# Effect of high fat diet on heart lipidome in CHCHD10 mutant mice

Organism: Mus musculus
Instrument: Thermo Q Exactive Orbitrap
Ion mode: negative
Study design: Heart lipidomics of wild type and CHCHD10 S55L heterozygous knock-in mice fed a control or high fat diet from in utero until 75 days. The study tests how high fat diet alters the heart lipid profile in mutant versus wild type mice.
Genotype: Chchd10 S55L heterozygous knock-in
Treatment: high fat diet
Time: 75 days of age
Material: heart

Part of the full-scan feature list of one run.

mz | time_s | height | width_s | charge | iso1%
794.5692 | 1073 | 2.3e5 | 9 | 1 | 66
904.6077 | 1074 | 6.3e5 | 10 | 1 | 61
876.5717 | 1074 | 2.6e5 | 15 | - | -
219.7759 | 1074 | 8.5e4 | 11 | - | -
930.5600 | 1075 | 2.7e5 | 8 | 1 | 59
879.4803 | 1075 | 2.6e5 | 10 | - | -
647.4652 | 1075 | 1.5e5 | 9 | - | -
936.5514 | 1075 | 1.4e5 | 14 | - | -
778.5649 | 1075 | 1.2e5 | 6 | - | -
1582.1130 | 1076 | 5.6e5 | 17 | 1 | 82
1574.1163 | 1076 | 5.6e5 | 16 | 1 | 106
219.6505 | 1076 | 5.5e5 | 11 | - | -
962.5540 | 1076 | 3.3e5 | 13 | 1 | 63
879.7092 | 1076 | 2.6e5 | 8 | - | -
219.9013 | 1076 | 2.6e5 | 11 | - | -
844.5625 | 1076 | 1.9e5 | 11 | - | -
1548.0966 | 1076 | 1.9e5 | 8 | 1 | 82
878.9100 | 1076 | 1.3e5 | 9 | - | -
1008.5496 | 1078 | 3.7e5 | 9 | 1 | 46
1531.0547 | 1078 | 2.8e5 | 8 | - | -
734.5121 | 1078 | 2.1e5 | 6 | - | -
877.9235 | 1078 | 1.9e5 | 9 | - | -
636.2769 | 1078 | 1.3e5 | 6 | - | -
1540.0678 | 1079 | 2.3e5 | 21 | - | -
877.5773 | 1079 | 1.6e5 | 13 | 3 | 163
204.6489 | 1079 | 5.3e4 | 8 | - | -
955.5516 | 1080 | 2.9e5 | 13 | 1 | 72
674.4850 | 1080 | 1.8e5 | 13 | - | -
949.5883 | 1080 | 1.7e5 | 15 | - | -
219.0141 | 1080 | 1.4e5 | 13 | - | -
827.5190 | 1080 | 1.4e5 | 9 | - | -
1506.0543 | 1080 | 1.0e5 | 5 | - | -
825.5663 | 1081 | 4.1e5 | 22 | - | -
1014.5652 | 1081 | 1.6e5 | 15 | 1 | 65
783.5190 | 1081 | 9.3e4 | 20 | - | -
1475.0817 | 1082 | 3.1e5 | 8 | 1 | 69
808.5119 | 1082 | 2.9e5 | 10 | - | -
849.4993 | 1082 | 1.3e5 | 5 | - | -
824.5825 | 1082 | 1.3e5 | 7 | - | -
640.6244 | 1082 | 1.0e5 | 8 | - | -
851.5639 | 1082 | 1.0e5 | 6 | - | -
673.4805 | 1083 | 4.6e5 | 14 | - | -
1501.0946 | 1083 | 4.4e5 | 7 | 1 | 68
1532.0641 | 1083 | 2.1e5 | 9 | 1 | 74
853.5346 | 1083 | 2.0e5 | 5 | - | -
1420.1098 | 1083 | 1.5e5 | 6 | 1 | 72
964.5612 | 1083 | 1.3e5 | 6 | - | -
1565.0768 | 1083 | 1.1e5 | 7 | - | -
561.4883 | 1083 | 8.2e4 | 6 | - | -
312.1718 | 1083 | 7.3e4 | 15 | - | -
777.5377 | 1084 | 6.3e5 | 9 | - | -
904.5673 | 1084 | 1.5e5 | 8 | 1 | 61
815.5036 | 1084 | 1.0e5 | 8 | - | -
602.8916 | 1084 | 7.8e4 | 7 | - | -
1488.0403 | 1086 | 3.7e5 | 7 | 1 | 79
1537.0433 | 1086 | 1.2e5 | 3 | - | -
874.5014 | 1086 | 9.9e4 | 8 | - | -
1433.0720 | 1087 | 3.8e5 | 8 | 1 | 115
699.4973 | 1087 | 1.5e5 | 8 | 1 | 44
1209.7822 | 1087 | 1.3e5 | 5 | - | -
820.5130 | 1087 | 1.1e5 | 7 | - | -
763.5976 | 1087 | 7.6e4 | 7 | - | -
785.5085 | 1088 | 5.1e5 | 8 | - | -
723.5696 | 1088 | 2.8e5 | 6 | - | -
1476.0404 | 1088 | 2.5e5 | 6 | 1 | 65
909.5973 | 1088 | 2.4e5 | 9 | 1 | 37
807.4889 | 1088 | 2.3e5 | 7 | - | -
852.4705 | 1088 | 2.1e5 | 8 | 1 | 62
1464.0423 | 1088 | 2.1e5 | 6 | 1 | 80
806.4763 | 1088 | 2.0e5 | 9 | - | -
909.4472 | 1088 | 1.7e5 | 9 | 1 | 79
1468.0172 | 1088 | 1.6e5 | 5 | 1 | 96
858.4878 | 1088 | 1.5e5 | 9 | - | -
820.4848 | 1088 | 1.3e5 | 7 | - | -
1266.9841 | 1088 | 1.2e5 | 20 | - | -
723.6009 | 1088 | 1.2e5 | 6 | - | -
1506.0832 | 1088 | 1.1e5 | 9 | 1 | 111
723.4495 | 1089 | 3.4e5 | 8 | - | -
1562.0778 | 1089 | 2.5e5 | 7 | 1 | 79
906.6231 | 1089 | 2.2e5 | 11 | - | -
1541.0749 | 1089 | 2.2e5 | 13 | 1 | 60
1525.0930 | 1089 | 2.2e5 | 10 | 1 | 68
672.4974 | 1089 | 2.1e5 | 8 | - | -
1295.8192 | 1089 | 2.1e5 | 8 | - | -
1496.0433 | 1089 | 1.8e5 | 11 | 1 | 104
729.5270 | 1089 | 1.4e5 | 8 | - | -
914.5393 | 1089 | 1.3e5 | 9 | - | -
221.1541 | 1089 | 1.1e5 | 6 | - | -
759.5181 | 1089 | 1.1e5 | 11 | - | -
1247.7981 | 1090 | 1.6e5 | 5 | - | -
908.5171 | 1090 | 1.1e5 | 5 | - | -
862.5966 | 1091 | 5.1e5 | 16 | - | -
815.5997 | 1091 | 4.6e5 | 11 | - | -
1572.1222 | 1091 | 3.0e5 | 8 | 1 | 87
1588.0877 | 1091 | 1.8e5 | 5 | - | -
1503.0637 | 1091 | 1.3e5 | 7 | - | -
862.5211 | 1091 | 1.2e5 | 8 | - | -
833.5685 | 1091 | 1.1e5 | 13 | - | -
842.5951 | 1092 | 6.5e5 | 9 | - | -
934.6472 | 1092 | 5.3e5 | 9 | 1 | 41
1279.8249 | 1092 | 3.9e5 | 9 | 1 | 65
1237.7787 | 1092 | 3.5e5 | 8 | 1 | 78
1524.0957 | 1092 | 3.4e5 | 10 | - | -
749.4618 | 1092 | 3.3e5 | 5 | - | -
749.6018 | 1092 | 2.9e5 | 6 | - | -
1582.1200 | 1092 | 2.7e5 | 10 | - | -
817.5583 | 1094 | 4.2e5 | 9 | - | -
801.5652 | 1094 | 2.3e5 | 17 | - | -
1598.1335 | 1094 | 1.5e5 | 6 | 1 | 128
843.5879 | 1095 | 6.3e5 | 10 | 1 | 38
1453.1113 | 1095 | 3.9e5 | 7 | - | -
921.6051 | 1095 | 1.3e5 | 7 | - | -
796.5488 | 1096 | 6.3e5 | 11 | 1 | 62
928.5917 | 1096 | 5.3e5 | 9 | 1 | 58
591.5219 | 1096 | 4.1e5 | 7 | - | -
1335.1136 | 1096 | 4.1e5 | 5 | - | -
792.5872 | 1096 | 3.8e5 | 8 | 1 | 52
824.5805 | 1096 | 2.5e5 | 7 | - | -
1269.8049 | 1096 | 2.0e5 | 7 | - | -
201.3975 | 1096 | 2.0e5 | 8 | - | -
1532.1040 | 1097 | 6.0e5 | 9 | 1 | 107
201.1465 | 1097 | 4.6e5 | 9 | - | -
1305.0824 | 1097 | 2.8e5 | 7 | 1 | 82
934.5338 | 1097 | 2.0e5 | 9 | - | -
765.5675 | 1098 | 3.4e5 | 9 | 1 | 62
207.2570 | 1098 | 1.9e5 | 6 | - | -
692.0005 | 1099 | 3.6e5 | 49 | - | -
1385.1289 | 1099 | 3.2e5 | 7 | 1 | 67
1253.8100 | 1099 | 2.7e5 | 10 | 1 | 76
1278.0590 | 1099 | 2.7e5 | 8 | - | -
1591.1681 | 1101 | 6.1e5 | 8 | 1 | 32
1584.1312 | 1101 | 2.8e5 | 7 | - | -
249.9776 | 1101 | 2.7e5 | 6 | - | -
642.5194 | 1101 | 1.4e5 | 10 | - | -
573.5260 | 1101 | 9.9e4 | 9 | - | -
213.9013 | 1102 | 4.9e5 | 10 | - | -
1059.5712 | 1102 | 2.6e5 | 6 | - | -
984.5484 | 1102 | 2.2e5 | 8 | - | -
600.5212 | 1102 | 2.1e5 | 6 | - | -
214.1523 | 1102 | 8.0e4 | 7 | - | -
568.4938 | 1103 | 5.6e5 | 8 | 1 | 42
938.5530 | 1103 | 4.0e5 | 11 | - | -
854.9423 | 1103 | 3.0e5 | 8 | 3 | 119
897.5967 | 1103 | 2.9e5 | 13 | - | -
906.5604 | 1103 | 2.6e5 | 14 | - | -
213.7761 | 1103 | 2.0e5 | 7 | - | -
864.6117 | 1104 | 4.2e5 | 11 | 1 | 52
598.5046 | 1104 | 1.7e5 | 8 | - | -
754.5400 | 1106 | 4.4e5 | 8 | 1 | 29
1521.1416 | 1106 | 4.1e5 | 8 | 1 | 77
901.5871 | 1106 | 3.8e5 | 8 | - | -
948.5932 | 1106 | 3.2e5 | 10 | - | -
205.4100 | 1106 | 2.3e5 | 5 | - | -
1132.7304 | 1106 | 8.9e4 | 7 | - | -
786.5294 | 1107 | 1.4e5 | 5 | - | -
327.2326 | 1107 | 9.2e4 | 10 | - | -
827.6290 | 1109 | 5.0e5 | 8 | - | -
977.6239 | 1109 | 4.8e5 | 5 | 1 | 57
890.4667 | 1109 | 2.3e5 | 5 | - | -
1558.0853 | 1110 | 5.8e5 | 6 | 1 | 88
1547.1530 | 1110 | 5.4e5 | 7 | 1 | 91
874.5028 | 1110 | 3.7e5 | 8 | 1 | 79
1541.0757 | 1110 | 3.6e5 | 3 | - | -
888.5140 | 1110 | 2.5e5 | 7 | - | -
231.9311 | 1111 | 2.6e5 | 6 | - | -
920.4966 | 1112 | 3.3e5 | 9 | - | -
977.4712 | 1112 | 3.0e5 | 7 | - | -
763.5346 | 1112 | 2.5e5 | 10 | - | -
1516.0727 | 1113 | 5.3e5 | 8 | 1 | 90
1485.1082 | 1113 | 2.8e5 | 8 | - | -
202.5511 | 1114 | 2.8e5 | 5 | - | -
1510.1206 | 1117 | 4.9e5 | 13 | 1 | 113
829.9389 | 1117 | 4.7e5 | 6 | - | -
853.6458 | 1117 | 4.3e5 | 8 | - | -
849.5907 | 1117 | 4.0e5 | 16 | - | -
207.7757 | 1117 | 3.5e5 | 11 | - | -
1590.1663 | 1118 | 4.5e5 | 8 | 1 | 90
882.5607 | 1118 | 3.9e5 | 14 | - | -
915.5589 | 1118 | 2.6e5 | 14 | - | -
208.1519 | 1118 | 1.3e5 | 11 | - | -
835.6092 | 1121 | 6.0e5 | 11 | - | -
215.0092 | 1121 | 2.7e5 | 6 | - | -
709.5490 | 1122 | 2.1e5 | 8 | - | -
920.5996 | 1123 | 5.8e5 | 10 | 1 | 66
914.5565 | 1123 | 5.1e5 | 16 | - | -
1563.1460 | 1123 | 1.9e5 | 17 | 1 | 128
773.5713 | 1123 | 1.5e5 | 9 | - | -
960.5524 | 1125 | 4.4e5 | 15 | - | -
1277.8120 | 1125 | 4.1e5 | 10 | 1 | 115
1498.0646 | 1125 | 3.1e5 | 6 | - | -
701.5310 | 1125 | 3.0e5 | 6 | - | -
765.5286 | 1125 | 2.4e5 | 10 | - | -
1366.9755 | 1125 | 2.2e5 | 25 | - | -
795.5733 | 1125 | 2.1e5 | 10 | - | -
800.5587 | 1126 | 3.9e5 | 10 | - | -
1561.1360 | 1127 | 6.4e5 | 8 | 1 | 57
890.5858 | 1127 | 4.8e5 | 10 | - | -
1541.0785 | 1127 | 2.1e5 | 7 | - | -
1466.9732 | 1127 | 1.8e5 | 19 | - | -
1500.0743 | 1127 | 1.5e5 | 5 | - | -
